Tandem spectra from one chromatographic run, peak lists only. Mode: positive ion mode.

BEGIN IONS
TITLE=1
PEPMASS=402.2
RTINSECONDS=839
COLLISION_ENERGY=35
195.2 186
222.4 129
223.1 199
252.3 219
253.0 999
294.4 104
313.0 134
383.1 105
384.0 217
384.7 372
END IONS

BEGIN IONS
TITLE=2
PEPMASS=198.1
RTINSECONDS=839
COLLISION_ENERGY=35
83.3 18
97.2 13
181.2 999
END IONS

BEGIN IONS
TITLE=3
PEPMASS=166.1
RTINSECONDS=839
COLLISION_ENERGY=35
120.2 999
149.1 31
END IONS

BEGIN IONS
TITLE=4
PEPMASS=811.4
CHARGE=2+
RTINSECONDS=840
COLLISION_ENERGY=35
666.2 118
680.1 595
680.9 161
722.8 136
736.7 999
737.4 255
788.2 191
1164.6 130
1165.5 152
1222.6 72
END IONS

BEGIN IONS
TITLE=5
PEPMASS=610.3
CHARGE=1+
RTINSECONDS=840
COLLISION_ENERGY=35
195.1 160
366.3 125
369.3 72
397.3 548
398.2 971
436.3 88
437.2 116
448.2 607
449.3 999
578.3 457
END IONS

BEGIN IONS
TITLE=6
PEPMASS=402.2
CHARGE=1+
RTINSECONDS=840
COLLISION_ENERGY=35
133.2 60
222.7 218
251.7 70
252.9 999
258.5 97
294.9 255
365.8 60
384.2 180
385.0 99
392.7 75
END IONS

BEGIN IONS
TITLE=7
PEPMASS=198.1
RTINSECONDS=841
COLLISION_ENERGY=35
83.4 12
95.3 11
97.2 22
107.3 11
121.3 13
181.1 999
END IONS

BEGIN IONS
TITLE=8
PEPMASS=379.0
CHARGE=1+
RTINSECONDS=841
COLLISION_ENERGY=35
310.2 400
311.0 999
END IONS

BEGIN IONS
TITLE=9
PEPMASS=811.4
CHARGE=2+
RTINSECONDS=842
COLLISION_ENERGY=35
666.2 150
679.8 184
680.5 504
722.8 118
736.7 999
737.5 258
788.3 193
793.7 127
1164.5 100
1165.5 151
END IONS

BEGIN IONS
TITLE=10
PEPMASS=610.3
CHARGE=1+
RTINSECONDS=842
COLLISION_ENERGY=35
195.2 157
365.2 81
366.3 109
369.2 95
397.3 550
398.2 983
437.2 130
448.2 496
449.2 999
578.1 405
END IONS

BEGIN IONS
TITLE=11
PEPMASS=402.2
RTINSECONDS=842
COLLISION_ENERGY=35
222.9 426
252.5 553
253.1 999
259.0 163
295.2 106
313.9 126
359.0 115
373.2 90
384.0 380
385.0 99
END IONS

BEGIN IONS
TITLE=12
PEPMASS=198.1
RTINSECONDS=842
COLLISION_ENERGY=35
69.4 11
81.4 10
83.3 20
93.2 11
95.3 14
97.2 25
107.2 14
181.1 999
END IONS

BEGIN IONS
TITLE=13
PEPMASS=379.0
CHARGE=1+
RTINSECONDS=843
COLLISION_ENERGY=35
310.0 316
311.0 999
END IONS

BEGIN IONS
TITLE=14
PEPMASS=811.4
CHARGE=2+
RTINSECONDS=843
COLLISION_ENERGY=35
666.2 147
680.2 588
681.0 187
722.8 112
736.8 999
737.5 241
788.3 185
793.6 105
1165.5 184
1222.5 97
END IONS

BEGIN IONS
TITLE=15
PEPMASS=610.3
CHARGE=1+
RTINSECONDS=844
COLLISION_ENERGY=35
195.1 183
366.2 141
368.3 115
397.2 689
398.3 975
437.1 112
448.2 819
449.2 999
577.5 132
578.2 316
END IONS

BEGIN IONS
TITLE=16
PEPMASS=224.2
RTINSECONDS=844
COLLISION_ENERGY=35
120.3 54
165.1 92
178.2 450
180.2 63
183.1 189
196.1 149
203.1 41
206.3 180
207.1 999
208.1 38
END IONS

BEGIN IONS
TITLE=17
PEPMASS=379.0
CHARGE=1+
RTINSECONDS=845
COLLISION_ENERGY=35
310.1 430
310.9 999
END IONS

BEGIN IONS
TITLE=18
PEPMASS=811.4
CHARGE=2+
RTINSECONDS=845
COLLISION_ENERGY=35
666.2 108
680.2 473
681.0 125
723.0 139
736.7 999
737.4 305
788.4 202
794.0 103
1164.6 85
1165.5 151
END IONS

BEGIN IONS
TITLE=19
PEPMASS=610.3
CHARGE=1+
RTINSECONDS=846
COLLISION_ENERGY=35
195.1 161
236.2 99
366.3 129
397.2 513
398.3 995
436.2 103
437.3 92
448.2 581
449.2 999
578.3 305
END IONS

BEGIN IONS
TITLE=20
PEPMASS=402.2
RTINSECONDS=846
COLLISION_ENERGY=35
222.5 206
223.2 302
252.3 297
253.1 999
258.7 108
294.4 104
295.0 334
379.1 89
383.9 141
384.6 338
END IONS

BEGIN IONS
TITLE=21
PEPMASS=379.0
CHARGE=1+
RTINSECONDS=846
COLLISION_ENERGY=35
310.0 315
311.0 999
END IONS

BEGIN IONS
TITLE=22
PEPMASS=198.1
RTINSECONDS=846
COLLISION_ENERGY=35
181.2 999
END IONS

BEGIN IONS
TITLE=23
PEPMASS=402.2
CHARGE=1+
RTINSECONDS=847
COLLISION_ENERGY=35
133.1 53
223.0 387
252.3 200
253.0 999
258.3 113
259.0 93
294.6 123
295.2 347
384.1 295
384.9 165
END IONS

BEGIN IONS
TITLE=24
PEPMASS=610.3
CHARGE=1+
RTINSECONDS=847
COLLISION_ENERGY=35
195.1 136
236.2 94
366.3 133
368.2 73
397.2 452
398.2 950
437.1 103
448.2 421
449.2 999
578.3 335
END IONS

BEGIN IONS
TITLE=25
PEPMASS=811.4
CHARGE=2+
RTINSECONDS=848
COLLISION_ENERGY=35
666.5 162
680.2 548
680.9 198
722.8 137
736.7 999
737.4 379
788.5 265
1066.5 86
1165.5 174
1222.6 86
END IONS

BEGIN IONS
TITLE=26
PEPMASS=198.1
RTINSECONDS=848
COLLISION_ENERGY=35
181.1 999
END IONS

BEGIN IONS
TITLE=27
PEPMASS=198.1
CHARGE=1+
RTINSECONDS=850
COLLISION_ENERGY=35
181.1 999
END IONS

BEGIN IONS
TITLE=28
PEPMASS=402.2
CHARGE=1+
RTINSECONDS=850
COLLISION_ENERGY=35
222.0 71
223.0 307
252.1 161
253.0 999
258.1 65
258.8 115
294.3 94
295.1 233
384.4 280
392.7 84
END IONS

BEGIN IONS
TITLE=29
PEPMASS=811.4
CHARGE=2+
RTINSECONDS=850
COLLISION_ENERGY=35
666.2 154
680.3 515
722.8 104
736.9 999
788.5 209
794.1 69
1066.5 66
1164.6 98
1165.6 168
1222.5 67
END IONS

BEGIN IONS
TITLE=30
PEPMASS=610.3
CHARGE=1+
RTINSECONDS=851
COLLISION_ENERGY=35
195.1 167
236.1 64
366.2 137
397.2 504
398.2 870
437.2 98
448.2 561
449.2 999
577.6 84
578.3 307
END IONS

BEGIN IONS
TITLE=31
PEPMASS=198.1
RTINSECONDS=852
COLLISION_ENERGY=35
181.1 999
END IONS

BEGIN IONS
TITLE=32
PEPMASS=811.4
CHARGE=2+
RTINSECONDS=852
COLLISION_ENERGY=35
666.3 184
680.2 390
681.0 122
722.7 112
723.4 76
736.9 999
788.4 151
793.6 89
1164.6 92
1165.5 171
END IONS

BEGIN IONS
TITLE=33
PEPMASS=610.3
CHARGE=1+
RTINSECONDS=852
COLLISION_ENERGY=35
195.1 186
366.3 144
368.2 91
369.3 89
397.2 456
398.2 999
437.2 87
448.2 552
449.2 966
578.2 324
END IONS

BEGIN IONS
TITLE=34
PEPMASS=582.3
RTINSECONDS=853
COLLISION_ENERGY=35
181.2 893
198.2 999
406.1 30
538.0 30
551.3 40
553.3 42
564.3 65
565.1 92
568.3 47
571.1 203
END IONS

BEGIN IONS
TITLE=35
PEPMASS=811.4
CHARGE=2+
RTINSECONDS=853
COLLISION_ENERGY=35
666.2 147
680.2 489
680.9 198
723.0 145
736.8 999
737.4 260
788.4 229
793.7 102
1165.5 178
1222.6 83
END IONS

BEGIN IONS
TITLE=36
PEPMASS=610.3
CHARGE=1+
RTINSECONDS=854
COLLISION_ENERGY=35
195.1 148
366.2 130
369.3 75
397.2 508
398.3 766
436.2 81
437.2 96
448.2 401
449.2 999
578.2 362
END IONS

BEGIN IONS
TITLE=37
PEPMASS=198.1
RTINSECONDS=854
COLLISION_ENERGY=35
83.2 11
97.2 18
181.2 999
END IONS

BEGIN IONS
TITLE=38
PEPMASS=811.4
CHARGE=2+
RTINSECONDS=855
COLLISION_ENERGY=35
666.4 169
680.2 455
681.0 126
722.8 160
736.8 999
737.5 329
788.6 214
793.6 142
1164.5 90
1165.5 201
END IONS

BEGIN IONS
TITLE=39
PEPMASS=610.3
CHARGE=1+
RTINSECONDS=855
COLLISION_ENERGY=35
195.2 182
366.3 151
397.2 743
398.2 946
436.2 104
437.1 168
448.2 747
449.2 999
577.4 114
578.3 355
END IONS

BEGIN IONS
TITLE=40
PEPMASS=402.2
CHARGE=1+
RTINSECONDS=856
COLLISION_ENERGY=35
222.8 763
252.2 231
253.0 999
259.0 271
295.0 790
378.9 257
384.2 871
385.0 274
392.8 439
393.5 421
END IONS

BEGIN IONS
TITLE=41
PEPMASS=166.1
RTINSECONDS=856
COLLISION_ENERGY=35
120.2 999
149.1 41
END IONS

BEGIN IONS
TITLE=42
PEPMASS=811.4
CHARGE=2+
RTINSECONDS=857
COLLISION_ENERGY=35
666.6 107
680.2 475
680.9 173
722.9 165
736.7 999
737.4 255
788.6 198
1066.5 70
1164.7 89
1165.5 144
END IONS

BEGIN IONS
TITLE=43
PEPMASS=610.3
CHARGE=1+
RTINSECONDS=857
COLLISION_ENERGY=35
195.1 133
366.2 118
369.3 88
397.2 498
398.3 935
436.1 79
437.2 107
448.2 571
449.3 999
578.3 310
END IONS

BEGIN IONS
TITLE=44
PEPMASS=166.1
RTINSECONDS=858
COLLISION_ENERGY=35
120.2 999
149.2 46
END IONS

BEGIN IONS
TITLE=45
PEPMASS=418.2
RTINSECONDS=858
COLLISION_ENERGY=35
130.3 17
147.0 23
148.2 85
202.2 26
238.2 999
256.0 18
268.2 37
286.0 86
382.0 42
400.0 120
END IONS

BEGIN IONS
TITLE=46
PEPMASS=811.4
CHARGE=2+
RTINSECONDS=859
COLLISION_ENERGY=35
666.2 183
680.4 808
722.7 156
736.8 999
737.5 343
788.4 290
793.9 128
1066.6 90
1165.5 201
1166.5 98
END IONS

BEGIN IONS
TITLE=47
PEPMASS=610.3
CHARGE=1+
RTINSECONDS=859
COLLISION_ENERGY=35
195.1 184
236.2 119
366.2 145
397.2 947
398.2 920
436.1 131
448.2 999
449.2 976
577.3 158
578.3 321
END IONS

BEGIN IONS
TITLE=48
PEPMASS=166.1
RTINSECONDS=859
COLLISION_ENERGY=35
120.2 999
149.1 41
END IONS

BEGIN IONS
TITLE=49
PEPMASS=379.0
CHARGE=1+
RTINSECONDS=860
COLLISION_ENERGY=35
310.0 303
311.0 999
END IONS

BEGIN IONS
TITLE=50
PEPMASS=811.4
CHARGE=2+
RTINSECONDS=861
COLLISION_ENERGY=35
666.2 131
680.0 201
680.6 338
722.7 102
736.9 999
788.5 183
793.7 97
1066.4 80
1164.7 70
1165.6 168
END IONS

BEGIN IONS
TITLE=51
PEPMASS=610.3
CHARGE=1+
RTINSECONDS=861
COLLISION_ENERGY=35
195.2 131
365.3 98
366.2 157
369.2 101
397.2 507
398.2 999
437.2 102
448.2 540
449.2 933
578.2 382
END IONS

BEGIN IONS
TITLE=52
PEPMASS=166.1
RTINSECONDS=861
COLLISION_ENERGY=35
120.2 999
149.1 44
END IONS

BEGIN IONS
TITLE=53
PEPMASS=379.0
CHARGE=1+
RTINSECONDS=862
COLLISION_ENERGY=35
310.1 403
311.0 999
END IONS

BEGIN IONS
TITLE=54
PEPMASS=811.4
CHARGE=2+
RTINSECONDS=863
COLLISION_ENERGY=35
666.2 123
680.1 481
681.0 102
722.6 147
736.6 999
737.4 189
788.6 159
793.2 63
1164.5 127
1165.5 147
END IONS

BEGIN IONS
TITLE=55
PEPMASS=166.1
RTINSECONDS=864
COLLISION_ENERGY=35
120.2 999
149.2 47
END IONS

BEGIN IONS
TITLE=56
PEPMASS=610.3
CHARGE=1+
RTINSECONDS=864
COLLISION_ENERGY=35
195.1 206
366.2 143
369.2 113
397.2 689
398.2 999
436.1 111
437.2 128
448.2 846
449.2 927
578.2 355
END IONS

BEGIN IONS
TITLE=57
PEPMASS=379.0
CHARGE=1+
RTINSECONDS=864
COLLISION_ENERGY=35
310.0 318
311.0 999
END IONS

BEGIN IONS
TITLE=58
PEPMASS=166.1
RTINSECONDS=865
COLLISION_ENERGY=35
120.2 999
149.2 44
END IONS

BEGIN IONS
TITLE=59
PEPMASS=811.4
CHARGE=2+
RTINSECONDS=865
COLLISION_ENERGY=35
666.2 167
680.2 544
680.9 196
722.9 182
736.8 999
737.4 323
788.5 213
793.6 101
1066.4 94
1165.6 173
END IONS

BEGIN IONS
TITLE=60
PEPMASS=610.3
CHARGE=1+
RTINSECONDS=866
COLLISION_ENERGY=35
195.1 115
366.2 98
369.3 74
397.2 461
398.3 999
436.3 69
437.3 84
448.2 515
449.2 862
578.3 292
END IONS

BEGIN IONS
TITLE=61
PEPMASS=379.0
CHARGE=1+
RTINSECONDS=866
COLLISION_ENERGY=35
310.2 420
311.0 999
361.2 10
END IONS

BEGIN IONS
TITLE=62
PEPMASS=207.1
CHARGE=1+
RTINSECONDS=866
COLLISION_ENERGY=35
85.3 22
89.3 207
107.2 18
133.2 567
145.2 308
151.2 999
161.2 27
165.3 21
179.0 25
189.1 104
END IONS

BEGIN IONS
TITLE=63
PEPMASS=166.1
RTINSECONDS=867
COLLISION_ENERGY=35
120.2 999
149.1 51
END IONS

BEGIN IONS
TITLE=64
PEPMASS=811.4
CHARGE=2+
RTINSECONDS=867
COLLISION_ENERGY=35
666.2 79
679.7 79
680.4 290
681.1 111
722.7 97
736.9 999
788.4 135
793.7 79
1164.6 78
1165.6 145
END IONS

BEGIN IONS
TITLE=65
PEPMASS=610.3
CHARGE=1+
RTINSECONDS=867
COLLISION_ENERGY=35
195.2 138
366.2 132
369.2 95
397.2 466
398.2 999
436.2 93
437.2 144
448.3 510
449.2 996
578.3 371
END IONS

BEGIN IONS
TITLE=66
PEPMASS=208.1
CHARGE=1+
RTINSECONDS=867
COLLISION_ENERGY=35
134.1 412
138.2 354
146.3 291
149.0 246
151.2 525
152.2 767
167.1 527
180.0 285
184.8 337
190.1 999
END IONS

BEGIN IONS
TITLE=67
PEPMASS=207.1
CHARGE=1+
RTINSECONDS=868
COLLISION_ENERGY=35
89.2 258
107.3 16
133.2 517
145.2 323
147.1 19
151.2 999
161.1 44
163.1 20
184.2 15
189.3 92
END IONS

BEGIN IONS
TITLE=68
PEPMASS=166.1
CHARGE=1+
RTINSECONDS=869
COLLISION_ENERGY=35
120.2 999
149.2 45
END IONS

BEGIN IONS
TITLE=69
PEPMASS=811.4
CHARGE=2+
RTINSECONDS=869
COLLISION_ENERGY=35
666.2 134
680.3 491
681.1 165
723.0 167
736.8 999
737.4 309
788.5 199
1066.4 92
1164.7 102
1165.5 144
END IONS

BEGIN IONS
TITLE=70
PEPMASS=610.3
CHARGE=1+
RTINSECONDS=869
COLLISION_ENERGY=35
195.1 191
366.2 115
368.1 110
397.2 920
398.3 762
436.0 170
448.2 999
449.3 813
577.3 184
578.2 269
END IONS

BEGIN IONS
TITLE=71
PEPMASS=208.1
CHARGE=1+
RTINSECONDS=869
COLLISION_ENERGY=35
134.3 460
138.2 226
146.3 298
151.2 581
152.1 999
166.2 287
167.1 497
180.2 268
185.6 252
190.1 924
END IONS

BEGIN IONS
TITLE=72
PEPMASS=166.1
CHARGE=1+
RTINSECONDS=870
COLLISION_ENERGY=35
120.2 999
149.0 39
END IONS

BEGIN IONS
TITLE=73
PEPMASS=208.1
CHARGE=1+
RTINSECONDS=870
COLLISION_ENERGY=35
89.2 312
133.1 620
134.3 731
138.2 512
146.1 313
151.2 642
152.3 909
162.0 360
167.0 645
190.2 999
END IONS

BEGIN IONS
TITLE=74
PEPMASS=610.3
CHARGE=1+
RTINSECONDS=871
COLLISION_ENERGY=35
195.2 141
365.3 87
366.3 110
397.2 601
398.2 867
437.2 112
448.1 606
449.2 999
577.5 86
578.3 267
END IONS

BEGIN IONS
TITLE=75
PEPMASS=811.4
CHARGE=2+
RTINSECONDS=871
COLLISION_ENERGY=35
666.5 160
680.2 505
681.0 129
723.1 172
736.8 999
737.4 270
788.5 240
794.0 110
1164.7 97
1165.5 156
END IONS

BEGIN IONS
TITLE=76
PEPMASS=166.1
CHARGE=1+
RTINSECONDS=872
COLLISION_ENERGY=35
120.2 999
149.1 42
END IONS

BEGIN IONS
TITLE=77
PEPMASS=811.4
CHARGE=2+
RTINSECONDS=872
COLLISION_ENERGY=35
666.3 89
680.0 153
680.7 349
722.8 98
736.9 999
788.3 119
789.1 80
793.7 68
1164.6 63
1165.6 125
END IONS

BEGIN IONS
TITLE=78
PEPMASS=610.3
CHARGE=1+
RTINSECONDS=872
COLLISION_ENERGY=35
195.1 191
366.3 138
397.2 725
398.2 844
436.2 98
437.2 122
448.2 699
449.1 999
577.3 97
578.3 371
END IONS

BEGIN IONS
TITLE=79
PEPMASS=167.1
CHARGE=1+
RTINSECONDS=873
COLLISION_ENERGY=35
120.3 207
121.2 999
149.0 12
150.2 47
END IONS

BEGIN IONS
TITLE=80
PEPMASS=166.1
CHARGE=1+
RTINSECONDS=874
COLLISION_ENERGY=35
120.2 999
149.1 42
END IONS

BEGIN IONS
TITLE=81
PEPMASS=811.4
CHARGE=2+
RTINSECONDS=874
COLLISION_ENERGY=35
666.5 115
680.2 529
680.9 94
722.8 126
736.7 999
737.4 228
788.5 205
1164.5 90
1165.5 133
1222.6 83
END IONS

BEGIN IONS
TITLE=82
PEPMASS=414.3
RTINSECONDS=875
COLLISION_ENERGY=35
166.2 434
173.0 101
248.6 167
249.2 999
346.0 386
356.3 55
396.2 95
399.6 81
405.0 64
406.3 58
END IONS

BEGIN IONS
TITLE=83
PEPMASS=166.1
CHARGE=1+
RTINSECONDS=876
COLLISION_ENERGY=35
120.2 999
149.1 44
END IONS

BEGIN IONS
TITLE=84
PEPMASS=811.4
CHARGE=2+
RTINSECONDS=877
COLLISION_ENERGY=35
666.4 135
680.2 547
681.0 123
722.9 172
736.8 999
737.4 300
788.5 243
793.5 96
1164.5 101
1165.5 191
END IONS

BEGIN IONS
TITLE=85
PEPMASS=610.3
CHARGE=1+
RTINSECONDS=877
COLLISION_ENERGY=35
195.1 168
366.2 117
368.1 78
369.2 121
397.2 467
398.2 999
437.2 105
448.2 579
449.2 916
578.2 332
END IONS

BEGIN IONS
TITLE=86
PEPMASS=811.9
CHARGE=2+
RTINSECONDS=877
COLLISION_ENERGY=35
666.7 167
680.6 893
723.4 135
728.6 97
736.9 709
737.5 999
788.8 230
794.1 159
1165.5 168
1166.6 250
END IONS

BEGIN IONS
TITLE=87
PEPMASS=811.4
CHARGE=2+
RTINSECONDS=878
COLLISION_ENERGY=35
666.3 161
680.2 544
680.9 169
722.9 205
736.7 999
737.5 297
788.5 250
793.6 72
1164.5 80
1165.5 178
END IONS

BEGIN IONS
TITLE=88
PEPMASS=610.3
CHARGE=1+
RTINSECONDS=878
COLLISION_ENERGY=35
195.1 136
366.2 108
369.3 87
397.2 471
398.3 843
436.2 107
437.2 137
448.2 496
449.2 999
578.1 404
END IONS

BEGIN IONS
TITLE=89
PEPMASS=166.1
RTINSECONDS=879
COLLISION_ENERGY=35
120.2 999
149.2 47
END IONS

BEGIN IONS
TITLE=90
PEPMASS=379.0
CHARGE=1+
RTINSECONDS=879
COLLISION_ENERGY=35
310.0 312
310.9 999
END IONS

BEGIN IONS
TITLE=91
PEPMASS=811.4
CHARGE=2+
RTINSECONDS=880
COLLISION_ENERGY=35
666.6 100
680.2 566
680.9 127
722.7 140
736.7 999
737.4 282
788.4 246
1164.5 111
1165.5 196
1222.5 83
END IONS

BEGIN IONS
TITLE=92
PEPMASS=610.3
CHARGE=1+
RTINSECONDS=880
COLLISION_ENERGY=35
195.1 175
365.2 121
368.2 106
397.2 943
398.2 696
436.2 131
448.2 999
449.2 677
577.3 184
578.2 271
END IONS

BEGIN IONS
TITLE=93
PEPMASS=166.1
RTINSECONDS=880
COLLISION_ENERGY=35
120.2 999
148.2 11
149.2 46
END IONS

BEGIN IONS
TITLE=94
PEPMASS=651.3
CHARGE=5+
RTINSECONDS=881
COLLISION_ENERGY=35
279.8 252
630.0 420
633.7 599
635.3 248
637.1 839
639.0 459
642.4 249
893.0 246
899.0 999
899.8 360
END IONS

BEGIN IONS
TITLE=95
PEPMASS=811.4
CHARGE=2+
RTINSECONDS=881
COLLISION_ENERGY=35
666.2 148
680.2 485
681.0 119
722.9 150
736.8 999
737.5 286
788.4 235
794.0 98
1164.6 100
1165.5 161
END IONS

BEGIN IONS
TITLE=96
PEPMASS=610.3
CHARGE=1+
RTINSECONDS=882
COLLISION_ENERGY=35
195.1 146
366.2 148
369.1 85
397.2 461
398.2 881
437.3 110
448.2 482
449.3 999
577.7 85
578.4 287
END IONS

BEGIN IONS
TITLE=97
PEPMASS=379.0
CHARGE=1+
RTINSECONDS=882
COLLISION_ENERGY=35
310.0 326
311.0 999
END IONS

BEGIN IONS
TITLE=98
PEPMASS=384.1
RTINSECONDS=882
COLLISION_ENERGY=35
252.1 999
END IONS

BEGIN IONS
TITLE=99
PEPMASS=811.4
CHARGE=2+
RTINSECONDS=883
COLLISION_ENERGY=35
666.5 121
680.1 539
680.9 127
722.7 166
736.7 999
737.4 216
788.3 194
793.2 72
1164.4 137
1165.5 159
END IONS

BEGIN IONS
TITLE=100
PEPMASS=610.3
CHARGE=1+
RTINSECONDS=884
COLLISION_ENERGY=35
195.2 184
366.2 119
368.2 120
397.2 864
398.2 782
436.2 146
448.2 999
449.2 729
577.2 163
578.2 277
END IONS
